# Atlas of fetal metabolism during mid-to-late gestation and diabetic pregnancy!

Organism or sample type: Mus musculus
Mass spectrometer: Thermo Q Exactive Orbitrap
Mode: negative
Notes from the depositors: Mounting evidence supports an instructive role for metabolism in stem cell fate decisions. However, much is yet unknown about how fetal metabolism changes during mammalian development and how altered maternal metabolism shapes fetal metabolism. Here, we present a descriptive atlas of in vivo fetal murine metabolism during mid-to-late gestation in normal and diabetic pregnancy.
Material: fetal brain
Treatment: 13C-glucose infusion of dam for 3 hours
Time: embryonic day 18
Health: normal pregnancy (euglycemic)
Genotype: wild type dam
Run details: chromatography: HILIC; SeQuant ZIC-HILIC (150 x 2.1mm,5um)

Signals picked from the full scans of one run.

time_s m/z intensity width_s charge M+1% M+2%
19 182.979 2.9e4 30 - - -
36 182.987 8.6e4 34 - - -
39 184.935 1.8e4 24 - - -
39 182.898 1.3e4 34 - - -
43 166.046 2.3e4 41 - - -
50 166.075 3.2e4 58 - - -
57 166.045 2.8e4 70 - - -
60 379.135 1.0e4 54 - - -
64 166.030 3.2e4 58 - - -
67 166.076 3.4e4 42 - - -
70 182.929 3.6e4 54 - - -
81 182.997 1.6e4 27 - - -
84 865.496 1.3e5 18 1 58 -
84 878.492 6.0e4 15 - - -
84 819.514 4.6e4 18 - - -
87 788.515 1.9e5 24 1 55 -
87 882.522 1.5e5 18 - - -
87 810.524 1.4e5 12 1 42 -
87 857.513 1.2e5 21 1 57 -
87 772.524 1.1e5 24 1 67 -
87 832.508 9.7e4 15 1 55 -
87 774.538 8.8e4 27 1 34 -
87 806.492 6.5e4 21 1 43 -
87 681.292 4.5e4 24 - - -
87 564.340 4.4e4 12 - - -
89 864.534 2.0e5 27 1 50 -
89 305.246 1.3e5 24 1 34 -
89 311.293 1.3e5 24 - - -
89 359.143 1.1e5 21 - - -
89 283.208 1.0e5 24 - - -
89 182.989 1.0e5 40 - - -
89 722.508 1.0e5 24 1 40 -
89 362.235 8.4e4 21 - - -
89 269.088 7.7e4 12 - - -
89 183.009 7.4e4 18 - - -
89 367.356 7.0e4 21 - - -
89 760.484 7.0e4 21 1 56 -
89 326.145 6.5e4 24 - - -
89 716.518 6.2e4 24 1 61 -
89 341.267 6.0e4 21 - - -
89 90.951 5.7e4 12 - - -
89 395.386 5.2e4 12 - - -
89 470.254 5.1e4 15 - - -
89 87.837 4.6e4 30 - - -
89 255.340 4.3e4 24 - - -
89 890.550 4.3e4 18 - - -
89 353.213 2.9e4 12 - - -
89 473.279 2.9e4 12 - - -
89 72.590 2.1e4 12 - - -
92 265.146 1.9e5 21 - - -
92 255.242 1.8e5 21 - - -
92 269.247 1.8e5 24 - - -
92 555.268 1.8e5 21 1 33 -
92 88.061 1.7e5 27 - - -
92 321.171 1.6e5 21 - - -
92 255.245 1.5e5 21 - - -
92 267.091 1.3e5 18 - - -
92 814.518 1.3e5 27 1 44 -
92 894.579 1.2e5 24 1 59 -
92 298.237 1.2e5 24 - - -
92 285.220 1.2e5 21 - - -
92 331.262 9.9e4 24 - - -
92 91.176 8.8e4 24 - - -
92 483.271 8.1e4 21 1 39 -
92 329.247 8.1e4 27 - - -
92 431.136 7.8e4 18 - - -
92 357.172 7.7e4 15 - - -
92 345.127 7.4e4 18 - - -
92 838.518 7.1e4 24 - - -
92 227.223 6.5e4 30 - - -
92 391.246 6.4e4 27 - - -
92 373.166 6.2e4 18 - - -
92 341.176 5.9e4 24 - - -
92 335.150 5.8e4 24 - - -
92 421.223 5.7e4 18 - - -
92 313.077 5.2e4 33 - - -
92 70.816 4.9e4 21 - - -
92 485.398 4.7e4 24 - - -
92 91.287 4.6e4 33 - - -
92 335.184 4.6e4 15 - - -
92 427.319 4.5e4 18 - - -
92 463.109 4.1e4 15 - - -
92 243.195 4.0e4 18 - - -
92 88.059 3.8e4 33 - - -
92 356.278 3.8e4 21 - - -
92 637.302 3.8e4 15 - - -
92 339.324 3.5e4 15 - - -
92 91.063 3.1e4 18 - - -
92 914.549 2.8e4 21 - - -
95 269.211 2.0e5 21 - - -
95 186.111 1.9e5 33 - - -
95 738.486 1.9e5 30 1 49 -
95 213.184 1.8e5 21 - - -
95 271.226 1.5e5 21 - - -
95 280.324 1.3e5 24 - - -
95 329.267 1.2e5 24 - - -
95 342.246 1.1e5 24 - - -
95 310.310 1.1e5 24 - - -
95 291.122 1.1e5 27 2 37 -
95 295.122 1.0e5 18 - - -
